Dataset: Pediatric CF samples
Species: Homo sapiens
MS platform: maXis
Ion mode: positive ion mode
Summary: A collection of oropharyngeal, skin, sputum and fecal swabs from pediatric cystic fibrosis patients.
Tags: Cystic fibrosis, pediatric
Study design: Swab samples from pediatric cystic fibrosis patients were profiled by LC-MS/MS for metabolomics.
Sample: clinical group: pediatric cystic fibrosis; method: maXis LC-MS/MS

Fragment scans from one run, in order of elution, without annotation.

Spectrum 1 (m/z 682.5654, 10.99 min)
337.1022/48
338.1096/12
365.1346/100
366.1362/37
367.1355/7
679.5506/31
680.5507/22
682.5672/35

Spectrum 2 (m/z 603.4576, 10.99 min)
85.0585/5
107.0806/5
113.0586/6
121.0974/6
162.9029/4
164.9280/5
179.1362/5
183.0985/5
225.1658/5
227.2015/7
239.2284/6
261.1134/5
261.2375/6
281.2491/7
283.2605/15
297.2872/6
299.2884/6
301.1771/5
306.2330/6
307.1818/6
317.1699/26
319.1852/100
320.1893/27
345.2032/7
346.2134/5
365.1385/11
366.1367/11
397.3718/7
411.3749/5
412.3588/16
423.3817/4
567.4774/5
587.4197/5
601.4519/9
601.5274/21
603.4543/50

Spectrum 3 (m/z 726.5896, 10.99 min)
117.0883/8
123.0768/7
135.1152/4
158.9595/4
161.1342/6
183.2078/4
184.0684/6
195.1054/4
227.2009/5
233.1678/4
239.1309/4
250.1419/8
251.0903/5
251.1173/5
267.2108/4
274.0976/3
284.2622/6
291.3138/4
294.1295/5
295.1306/3
337.2724/4
382.2203/4
389.2617/6
397.3813/4
438.8077/3
445.0672/4
507.0109/4
621.4282/3
655.4215/5
659.4676/6
666.5329/5
671.4637/4
723.5754/100
723.7009/4
724.5768/69
726.5907/89

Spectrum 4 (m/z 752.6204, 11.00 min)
133.0798/6
223.1282/2
227.1970/100
228.2015/12
251.0717/2
270.1046/2
311.2944/5
553.3969/2
749.5215/6
750.5181/4

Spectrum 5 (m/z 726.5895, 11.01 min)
87.0451/5
101.0962/3
117.0853/5
136.1183/4
144.1132/4
150.0988/3
184.0700/4
189.1203/3
211.0985/4
221.2018/4
223.1434/3
229.2009/4
245.1097/4
246.0920/4
248.1597/5
250.1520/11
262.2526/7
270.2541/5
283.2604/9
284.2574/8
294.1368/7
337.1018/5
339.2878/5
365.1363/4
378.3391/5
407.3764/5
409.2405/4
424.2813/4
468.8101/4
555.3954/4
666.5260/6
708.5722/4
723.4673/6
723.5732/78
724.5683/46
726.5916/100

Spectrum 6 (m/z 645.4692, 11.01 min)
95.0827/12
109.0604/14
110.1029/8
123.0736/8
124.0829/8
135.1191/10
207.0617/8
209.0786/14
213.0750/22
262.2501/21
283.2586/30
297.2439/10
297.2702/8
325.2733/9
330.2350/8
331.1546/9
333.1634/37
335.1844/12
349.2220/8
361.2102/8
386.2330/9
391.2719/11
411.3591/9
439.3956/8
441.3303/10
446.3462/10
475.2924/12
495.3291/9
517.2985/9
535.3071/13
536.6017/9
585.5164/9
609.4837/8
642.5099/10
643.4371/33
645.4742/100

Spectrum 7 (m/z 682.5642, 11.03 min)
280.2620/2
284.2624/3
337.1021/57
338.1030/17
339.1066/3
365.1328/100
366.1380/45
367.1406/8
615.4775/2
679.5457/34
680.5497/21
682.5646/61

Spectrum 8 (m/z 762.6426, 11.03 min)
133.0851/6
165.1541/4
175.1476/4
184.0702/71
195.1191/5
217.2021/4
220.1733/4
245.2236/8
267.1756/4
283.1740/6
283.2291/4
283.2592/84
284.2676/14
307.2615/100
308.2643/17
309.2698/14
311.2945/6
323.2533/54
324.2542/13
337.0985/7
351.2093/4
397.3825/4
438.2849/4
442.3304/4
445.2323/11
446.2248/4
447.2966/6
465.3755/6
477.2369/4
595.5499/4
629.4459/6
679.4557/7
758.5779/7
759.5727/9
760.5121/5
760.5750/12

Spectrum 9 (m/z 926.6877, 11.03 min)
99.0734/41
115.0696/41
157.1203/37
159.1328/21
175.1301/100
176.1296/20
215.1406/17
233.1697/94
234.1477/19
244.1645/27
251.1827/28
270.7043/39
273.1850/21
291.2150/25
328.7459/27
331.2257/17
447.2852/35
465.3394/20
505.3377/19
523.3665/20
545.3668/24
563.3726/34
621.4255/30
732.5443/20
737.4905/36
737.5276/33
738.5028/17
790.5861/25
795.5208/17
848.6159/17
853.6228/21
918.6623/21
922.0089/24
923.0180/51
923.7054/25
926.6886/38

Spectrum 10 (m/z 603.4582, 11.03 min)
96.0854/3
111.0761/3
123.0850/2
125.0867/3
137.1294/3
173.1134/3
211.1650/4
215.1557/3
227.1977/16
248.2375/2
260.2417/3
281.2432/6
283.2591/8
289.1376/3
296.2572/3
297.2809/3
301.1366/3
301.1710/2
311.3031/3
317.1743/4
319.1861/100
320.1898/13
322.1861/3
337.1050/3
365.1323/16
366.1364/4
397.3552/3
413.3649/3
443.3662/3
445.0649/2
459.4565/4
469.3407/3
575.4175/2
601.4380/7
601.5289/3
603.4523/20

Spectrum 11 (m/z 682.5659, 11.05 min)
337.1052/42
338.1062/13
339.1070/4
365.1346/100
366.1373/42
367.1403/6
401.2303/2
679.5468/21
680.5542/25
682.5660/38

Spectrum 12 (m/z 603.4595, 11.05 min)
109.0601/4
133.0811/3
157.0960/5
162.1033/4
197.0745/3
213.1789/3
219.1025/4
225.1594/6
227.1980/9
228.2041/3
241.1321/3
261.1092/7
261.1441/4
281.2430/9
283.2594/17
289.1361/4
293.1364/3
297.2773/10
310.2823/5
317.1626/6
319.1509/3
319.1878/100
320.1861/8
329.1555/4
333.2366/4
337.1046/3
337.3018/3
348.2218/4
365.1275/12
366.1377/6
397.3796/5
412.3654/5
444.3480/5
583.4642/5
601.4639/6
603.4648/35

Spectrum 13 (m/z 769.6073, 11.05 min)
108.0759/5
147.1085/6
164.0058/11
177.0824/5
184.0687/19
197.1979/5
198.1941/5
207.1132/5
232.2110/5
248.2323/11
262.1626/6
269.1024/7
283.1718/5
283.2613/18
284.2681/7
297.2750/5
325.0913/7
374.2703/5
408.3661/5
411.3625/6
563.5427/6
571.5181/5
589.4991/6
626.5378/6
642.5110/6
702.5459/6
709.5124/9
727.4665/9
744.8305/10
745.5147/8
765.5894/11
766.4286/6
766.5905/10
767.3052/5
767.5991/100
769.6174/68

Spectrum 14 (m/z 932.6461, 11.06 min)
116.0796/11
117.0841/14
157.1202/16
159.1312/19
175.1288/22
176.1338/13
186.1215/30
207.0983/12
215.1462/16
233.1646/24
235.1548/26
244.1610/21
302.2063/32
302.7123/13
331.2092/15
331.7314/16
337.0998/16
367.2628/13
387.2311/15
447.2971/30
448.2871/12
563.3774/22
621.4135/17
622.4232/16
679.4675/30
680.4576/34
737.4979/13
853.5900/14
866.6695/19
867.6950/15
920.6299/14
929.1655/36
929.6660/100
930.1742/78
930.6650/41
932.6450/66

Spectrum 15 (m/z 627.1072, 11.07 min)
115.0730/24
117.0870/72
151.1097/20
157.1000/19
157.1191/30
175.1296/50
176.1324/18
186.1210/65
211.0973/17
233.1760/58
234.1766/24
273.1817/20
291.2154/29
307.2590/51
313.1994/22
317.1716/20
323.2574/72
380.2494/23
389.2507/58
409.2693/48
429.2781/24
438.2795/23
447.2945/100
448.2970/19
496.3299/25
505.3376/84
506.3443/20
545.3668/24
563.3770/63
621.4222/52
622.4312/20
623.4468/41
624.4644/51
624.5521/21
625.4459/26
625.5009/40

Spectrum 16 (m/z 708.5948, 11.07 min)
227.1990/68
228.2005/9
271.2319/3
311.2939/3
365.1343/100
366.1393/17
367.1404/4
641.5185/3
642.5136/3
705.5120/2

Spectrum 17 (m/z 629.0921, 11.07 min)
117.0849/16
157.1190/13
175.1318/14
186.1201/10
233.1706/10
245.2239/9
273.1861/13
283.2622/100
284.2685/7
307.2604/59
308.2620/10
309.2818/9
323.2634/25
331.2087/7
371.2410/9
380.2416/10
389.2487/31
409.2719/7
409.7554/8
438.2908/12
438.7954/11
447.2938/25
467.3103/8
496.3286/6
503.3103/8
505.3344/28
506.3390/13
563.3894/18
564.3739/6
611.4080/8
621.4229/30
622.4269/10
623.8829/7
625.5078/11
627.4576/19
629.0923/69

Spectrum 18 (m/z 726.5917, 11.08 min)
83.0811/4
109.0597/5
109.0994/4
151.1445/5
157.1127/6
163.0961/5
175.0909/5
183.1076/4
184.0776/4
242.2745/4
249.1380/5
284.1258/4
284.2665/8
285.2684/6
309.2918/4
328.2928/5
329.2408/6
332.2057/6
343.2132/4
355.2155/4
399.2354/5
417.1871/5
447.3609/5
453.3334/6
497.3594/6
552.9243/5
583.8898/4
605.2647/4
613.4155/6
706.5348/5
722.5687/5
723.4913/8
723.5733/100
724.5023/6
724.5685/31
726.5915/100

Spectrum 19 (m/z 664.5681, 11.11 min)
113.0551/2
124.0887/2
226.9452/2
227.1629/3
227.1984/100
228.2032/10
293.1789/2
311.2931/4
325.1996/5
337.0977/2
339.2882/2
341.2178/2
365.1339/5
381.2901/2
437.2140/3
525.3276/2
549.3499/2
661.4623/19
662.4611/11
662.5225/6

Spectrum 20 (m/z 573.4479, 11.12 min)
109.0584/5
109.0937/5
127.0715/6
135.1148/4
151.0724/4
163.0698/5
169.0320/4
178.1299/4
185.1302/6
205.1460/6
213.1682/4
215.9771/5
217.1427/4
232.1513/6
256.2266/6
261.1064/22
261.1445/100
262.1153/7
262.1520/15
263.1160/4
283.2554/5
289.1691/6
291.1797/8
310.2798/4
311.2893/6
317.0911/5
319.0819/4
337.1067/24
338.1052/7
365.1388/18
411.3603/34
411.4250/8
412.3628/19
507.4123/4
570.4722/5
573.4487/54

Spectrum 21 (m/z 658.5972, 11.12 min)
124.0778/6
133.0604/5
195.1169/5
197.0802/14
198.0862/7
225.0740/46
226.0753/6
245.1701/6
303.2309/7
309.2756/100
310.2824/27
311.2875/25
312.2924/5
319.1908/6
325.2041/5
325.2736/5
345.1665/7
345.2364/16
346.2446/9
365.1384/6
374.2716/5
377.3169/6
390.2817/5
401.2206/6
403.2419/14
439.3821/5
475.3886/5
525.8530/6
549.3356/14
550.3452/5
589.3818/8
589.4328/5
655.4931/10
655.5397/5
656.4160/5
656.4930/9

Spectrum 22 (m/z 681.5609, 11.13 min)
243.0946/3
283.2603/2
284.2638/4
337.1017/51
338.1028/11
339.1081/3
365.1331/100
366.1367/21
367.1379/4
678.5356/5
679.5462/29
681.5610/63

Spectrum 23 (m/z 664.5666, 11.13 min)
83.0476/2
120.9696/2
135.1128/2
167.1061/2
171.0943/2
173.1230/2
213.1548/2
225.0726/3
227.1974/100
228.1998/17
237.1485/3
255.2316/2
311.2836/2
325.1945/2
365.1314/3
383.1797/2
437.2336/3
489.3201/3
593.4423/6
661.4620/19
662.4708/16

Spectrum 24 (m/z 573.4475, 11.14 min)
99.0726/3
109.0592/3
111.1132/4
113.0556/2
119.0819/3
123.1094/4
135.1161/3
163.1094/3
189.1628/2
223.1618/3
225.1863/3
229.1494/3
233.1536/3
261.1040/18
261.1426/100
261.2027/5
262.1468/7
264.2092/2
277.1383/2
297.2655/3
310.8669/3
320.2269/3
335.2303/3
337.1044/10
338.1085/4
341.2739/3
365.1382/17
366.1312/3
396.7584/3
411.3583/50
412.3623/26
413.3583/5
429.3430/2
489.4256/2
571.4380/6
573.4490/39

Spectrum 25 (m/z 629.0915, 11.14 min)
117.0880/15
175.1288/11
186.1205/7
195.0966/8
233.1703/7
244.1719/9
283.2627/100
284.2609/7
307.2614/71
308.2611/8
309.2722/12
313.1959/16
315.1540/8
317.1712/7
323.2570/41
331.2146/11
333.2908/9
371.2340/7
380.2518/10
389.2497/15
409.7625/12
445.2760/9
447.2935/28
496.3279/12
505.3338/21
525.3374/7
525.8449/13
554.3829/7
563.3716/25
564.3802/12
595.5216/7
621.4186/18
622.4236/8
626.5071/8
627.4609/14
629.0932/47

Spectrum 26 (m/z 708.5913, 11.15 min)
133.0821/2
227.1972/100
228.1992/15
271.2310/2
311.2911/7
315.2881/2
365.1324/98
366.1355/17
367.1407/5
705.4919/4
708.5861/44

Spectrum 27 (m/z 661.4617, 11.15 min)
109.0982/4
127.1426/4
133.0812/3
183.2062/3
197.0775/10
207.0588/4
225.0715/27
226.0776/5
227.0780/3
227.1966/100
228.1944/4
243.0854/6
244.0853/3
247.0881/5
309.2754/52
310.2784/14
311.2885/9
312.2964/5
337.0962/4
345.2347/3
377.2363/3
403.2509/5
437.2272/5
489.3159/9
490.3209/7
547.4052/4
549.3372/13
550.3304/4
593.4459/5
594.4614/3
601.4408/16
602.4372/9
657.5316/3
658.4958/13
659.4954/14
661.4608/93

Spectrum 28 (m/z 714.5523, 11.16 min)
85.0929/5
97.0939/7
99.0425/7
111.1078/7
117.0313/5
165.0878/6
183.2012/5
196.1246/6
223.1290/6
225.1438/5
233.0754/8
261.2093/5
271.0580/7
295.1856/5
307.2631/21
309.2806/13
323.2544/72
324.2547/18
335.1788/5
353.2603/7
367.2770/9
403.2032/6
418.2165/6
427.3125/6
448.2674/6
478.4232/5
585.4193/5
645.4501/6
647.5318/5
670.5722/5
678.5295/5
710.5947/9
711.5548/8
711.5956/8
712.5446/7
714.5535/100

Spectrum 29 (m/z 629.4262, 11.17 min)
117.0867/13
157.0962/5
157.1189/8
175.1312/11
186.1177/8
233.1699/7
263.2367/10
283.2582/100
284.2627/14
291.2088/9
307.2607/60
308.2614/7
309.2777/20
313.1930/13
323.2558/45
324.2636/5
337.1001/5
351.2286/7
380.2462/12
389.2471/11
390.2650/6
429.2754/9
438.2835/8
438.7874/6
447.2893/9
467.3003/6
503.3133/5
505.3300/11
506.3343/7
563.3753/5
564.3704/6
621.4143/14
622.4168/8
626.5087/9
627.4574/14
629.4312/30

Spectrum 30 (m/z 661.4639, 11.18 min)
161.0554/5
189.0506/5
195.1218/3
197.0769/4
198.0801/3
207.0638/6
225.0745/32
226.0757/8
227.1967/76
228.2020/3
239.1509/2
265.2873/3
283.1734/3
284.2689/2
309.2772/49
310.2800/13
311.2891/17
312.2995/2
319.1900/3
345.2269/2
377.1881/4
403.2429/5
438.2291/5
489.3165/4
489.3470/4
546.3854/2
547.3662/3
549.3329/10
550.3285/3
593.4490/3
601.4457/13
602.4325/7
603.4413/3
658.4991/14
659.4991/18
661.4656/100

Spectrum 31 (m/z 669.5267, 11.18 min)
89.0568/2
137.1275/2
149.1291/2
157.1241/2
164.0853/2
177.1125/4
177.1565/1
216.9175/2
226.9385/2
227.1966/7
228.1973/8
277.1442/2
279.2058/1
302.2121/2
305.2467/2
323.2577/13
324.2502/3
325.2000/2
327.2070/2
331.1959/2
343.2224/2
345.1291/2
365.1384/3
367.2900/2
384.2321/2
408.3616/2
411.2854/2
473.3527/2
608.5025/2
666.1904/2
666.4353/4
666.5231/3
666.5736/11
667.2567/2
667.5471/11
669.5261/100

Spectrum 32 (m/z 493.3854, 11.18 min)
182.8940/6
236.2323/5
240.2270/6
269.1331/13
319.2716/6
338.1070/5
359.1936/13
381.2581/62
382.2611/13
386.9823/5
458.4431/7
493.3864/100

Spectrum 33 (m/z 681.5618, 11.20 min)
243.0954/3
283.2615/4
284.2646/3
285.2690/2
337.1017/48
338.1072/9
339.1060/2
361.2333/4
365.1341/100
366.1375/24
367.1423/3
678.5367/3
679.5447/24
681.5629/62

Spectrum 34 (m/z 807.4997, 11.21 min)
101.0572/3
125.1309/2
133.0794/3
146.9732/2
157.1145/2
177.1059/2
184.0713/6
193.1171/2
227.1976/4
228.2360/2
237.1444/3
283.2600/5
305.2115/2
307.2581/4
309.2769/3
311.3139/2
323.2566/3
325.2773/5
327.2819/2
335.1849/3
337.1016/41
338.1021/9
381.2610/4
413.3156/2
447.2846/2
493.3844/100
494.3870/33
495.3882/4
509.4072/3
605.4211/3
699.5173/3
748.4070/2
749.5136/2
803.5939/3
804.5977/3
805.5750/3

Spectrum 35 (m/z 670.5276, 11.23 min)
93.0752/5
109.0977/4
153.1213/4
185.1099/4
225.0815/4
226.9486/6
233.2224/4
245.2214/5
283.2626/4
307.2617/7
309.2837/4
315.2820/4
321.2371/4
323.2525/54
324.2657/10
325.1643/5
325.1928/4
343.2206/12
356.3031/4
365.1369/9
369.1647/4
385.1974/6
387.2159/4
387.2484/9
401.2257/5
441.3259/4
532.4607/5
599.4583/10
600.4705/6
600.5419/4
601.4531/4
666.4418/5
667.5414/14
668.4808/6
668.5566/9
670.5270/100

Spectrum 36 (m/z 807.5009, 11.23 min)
111.1119/5
124.9967/5
150.0591/7
155.0995/5
175.1506/5
179.1032/6
184.0701/9
195.1243/5
215.1506/6
221.1352/6
227.1979/7
241.2158/5
249.1150/5
263.2957/5
281.2397/5
309.2777/17
323.2529/17
327.2010/8
337.1008/22
356.2202/5
361.2654/5
366.1374/8
381.2583/8
399.2926/5
466.3862/5
492.9093/5
493.3842/100
494.3873/32
495.3905/7
503.4102/7
509.4065/9
517.3882/5
522.3705/5
668.4516/6
805.5735/6
805.6315/7

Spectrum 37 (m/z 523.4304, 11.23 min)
125.0937/6
147.0859/6
152.0933/6
169.0962/6
174.0902/6
200.9506/7
218.9139/5
228.2111/5
237.0160/8
238.2115/5
243.1950/8
255.0598/5
268.2957/17
276.1708/5
311.1230/7
337.1024/6
338.1018/6
459.2181/5
489.4631/6
521.3525/7
521.4102/7
523.4280/100

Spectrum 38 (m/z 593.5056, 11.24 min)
97.0961/5
114.0866/6
135.1084/8
150.0885/9
153.0871/8
165.0849/6
165.1169/7
177.1029/6
180.9878/20
181.0203/9
183.0979/15
193.1613/6
198.9991/6
203.1713/7
209.1321/7
229.1006/12
231.1360/6
272.9647/8
279.1558/7
283.0091/6
291.2333/6
307.1773/6
307.2533/6
325.1830/6
339.1950/7
340.2199/5
369.2444/7
489.3078/6
502.3991/7
579.4117/7
590.4440/21
590.5242/5
591.4428/30
591.4991/57
591.6122/6
593.5070/100

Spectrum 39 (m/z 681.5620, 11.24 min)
283.2613/2
337.1032/42
338.1059/9
365.1337/100
366.1384/24
367.1386/3
678.5403/3
679.5443/23
681.5627/55

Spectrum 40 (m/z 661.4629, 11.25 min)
124.0844/3
177.1067/5
191.1754/3
195.1178/3
207.0997/3
225.0724/6
226.0690/6
227.0836/4
227.1611/3
227.1969/100
228.2013/9
243.0885/3
249.1027/14
250.1133/4
271.2490/3
309.2755/79
310.2793/21
311.2918/19
312.2983/3
319.1820/3
325.2094/3
365.1208/3
375.2241/3
377.3154/3
403.2476/3
489.3169/3
490.3117/4
546.3734/5
547.3820/5
549.3350/3
594.3439/3
601.4468/5
658.5014/23
659.4662/15
659.5013/24
661.4674/57
